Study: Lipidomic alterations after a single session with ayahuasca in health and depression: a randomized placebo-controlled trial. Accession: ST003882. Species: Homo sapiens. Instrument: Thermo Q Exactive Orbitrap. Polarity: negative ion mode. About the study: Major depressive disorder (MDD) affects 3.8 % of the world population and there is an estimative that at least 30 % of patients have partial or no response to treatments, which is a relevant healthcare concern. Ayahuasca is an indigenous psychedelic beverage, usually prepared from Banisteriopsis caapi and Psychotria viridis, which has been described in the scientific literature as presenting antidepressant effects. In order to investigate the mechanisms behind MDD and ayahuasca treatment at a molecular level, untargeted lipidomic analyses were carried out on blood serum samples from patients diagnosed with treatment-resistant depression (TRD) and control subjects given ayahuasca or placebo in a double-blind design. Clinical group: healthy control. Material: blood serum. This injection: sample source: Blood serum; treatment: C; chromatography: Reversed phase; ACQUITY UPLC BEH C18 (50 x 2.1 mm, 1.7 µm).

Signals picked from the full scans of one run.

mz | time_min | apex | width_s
517.280 | 9.26 | 1.3e5 | 5
532.287 | 9.26 | 1.3e5 | 6
216.989 | 9.27 | 1.8e5 | 15
317.197 | 9.27 | 1.4e5 | 14
279.040 | 9.27 | 9.8e4 | 7
445.264 | 9.28 | 3.5e5 | 3
217.088 | 9.28 | 1.9e5 | 80
301.078 | 9.29 | 1.4e5 | 7
359.208 | 9.29 | 1.4e5 | 11
557.301 | 9.31 | 4.6e5 | 39
747.331 | 9.31 | 1.9e5 | 27
371.171 | 9.31 | 1.7e5 | 9
588.307 | 9.31 | 1.6e5 | 23
282.252 | 9.31 | 1.6e5 | 11
604.253 | 9.31 | 1.4e5 | 9
803.263 | 9.31 | 1.2e5 | 8
183.005 | 9.31 | 1.2e5 | 18
411.348 | 9.31 | 1.2e5 | 7
441.018 | 9.32 | 1.7e5 | 18
433.317 | 9.32 | 1.4e5 | 4
125.097 | 9.32 | 1.3e5 | 15
639.569 | 9.33 | 3.5e5 | 11
497.316 | 9.33 | 3.2e5 | 34
817.580 | 9.33 | 1.9e5 | 12
681.302 | 9.33 | 1.8e5 | 19
579.535 | 9.33 | 1.6e5 | 32
677.292 | 9.33 | 1.5e5 | 6
871.626 | 9.33 | 1.4e5 | 4
255.124 | 9.33 | 1.2e5 | 14
276.943 | 9.33 | 1.0e5 | 7
541.347 | 9.34 | 1.8e5 | 25
415.234 | 9.34 | 1.7e5 | 41
418.913 | 9.34 | 1.5e5 | 7
369.301 | 9.34 | 1.5e5 | 13
403.197 | 9.34 | 1.1e5 | 4
379.055 | 9.34 | 1.1e5 | 7
465.581 | 9.35 | 1.8e5 | 6
259.155 | 9.35 | 1.5e5 | 25
431.228 | 9.35 | 1.4e5 | 25
801.586 | 9.35 | 1.1e5 | 6
597.349 | 9.37 | 1.5e5 | 14
221.999 | 9.37 | 1.4e5 | 17
293.891 | 9.37 | 1.1e5 | 7
387.203 | 9.38 | 1.8e5 | 10
173.082 | 9.38 | 1.4e5 | 22
517.280 | 9.38 | 1.3e5 | 5
264.946 | 9.38 | 1.1e5 | 28
209.067 | 9.38 | 1.1e5 | 4
471.292 | 9.40 | 2.2e5 | 7
241.181 | 9.40 | 1.2e5 | 9
134.865 | 9.42 | 1.7e5 | 6
156.998 | 9.42 | 1.6e5 | 25
123.902 | 9.42 | 1.5e5 | 47
327.254 | 9.42 | 1.5e5 | 9
301.166 | 9.42 | 1.3e5 | 5
392.905 | 9.42 | 1.3e5 | 10
196.994 | 9.42 | 1.3e5 | 7
122.033 | 9.42 | 1.2e5 | 11
141.011 | 9.43 | 2.6e5 | 17
228.045 | 9.43 | 2.3e5 | 27
146.025 | 9.43 | 2.2e5 | 86
465.034 | 9.43 | 1.5e5 | 13
275.150 | 9.43 | 1.3e5 | 15
363.043 | 9.43 | 1.3e5 | 10
429.212 | 9.43 | 1.3e5 | 7
112.002 | 9.43 | 1.2e5 | 11
642.263 | 9.43 | 1.1e5 | 9
301.202 | 9.43 | 9.1e4 | 6
171.066 | 9.43 | 8.4e4 | 7
815.628 | 9.44 | 2.4e5 | 43
437.277 | 9.44 | 1.2e5 | 7
303.145 | 9.44 | 1.2e5 | 15
331.177 | 9.44 | 1.1e5 | 15
209.934 | 9.44 | 1.0e5 | 7
830.592 | 9.45 | 3.2e5 | 30
442.980 | 9.45 | 1.7e5 | 49
387.330 | 9.45 | 1.6e5 | 83
803.263 | 9.45 | 1.4e5 | 7
535.386 | 9.45 | 1.1e5 | 5
336.910 | 9.45 | 1.0e5 | 3
479.305 | 9.45 | 1.0e5 | 6
547.296 | 9.46 | 1.6e5 | 15
215.129 | 9.46 | 1.6e5 | 55
283.192 | 9.46 | 1.3e5 | 17
217.108 | 9.46 | 1.3e5 | 12
182.989 | 9.46 | 1.2e5 | 12
361.187 | 9.46 | 1.2e5 | 17
229.144 | 9.46 | 1.1e5 | 4
389.182 | 9.46 | 9.2e4 | 4
801.264 | 9.48 | 2.9e5 | 5
558.302 | 9.48 | 1.6e5 | 9
466.344 | 9.48 | 1.6e5 | 7
459.261 | 9.48 | 1.4e5 | 12
178.124 | 9.48 | 1.3e5 | 17
562.289 | 9.48 | 1.2e5 | 10
457.999 | 9.48 | 1.2e5 | 7
871.626 | 9.48 | 1.1e5 | 12
275.026 | 9.48 | 1.0e5 | 4
687.309 | 9.49 | 1.6e5 | 20
311.902 | 9.49 | 1.4e5 | 9
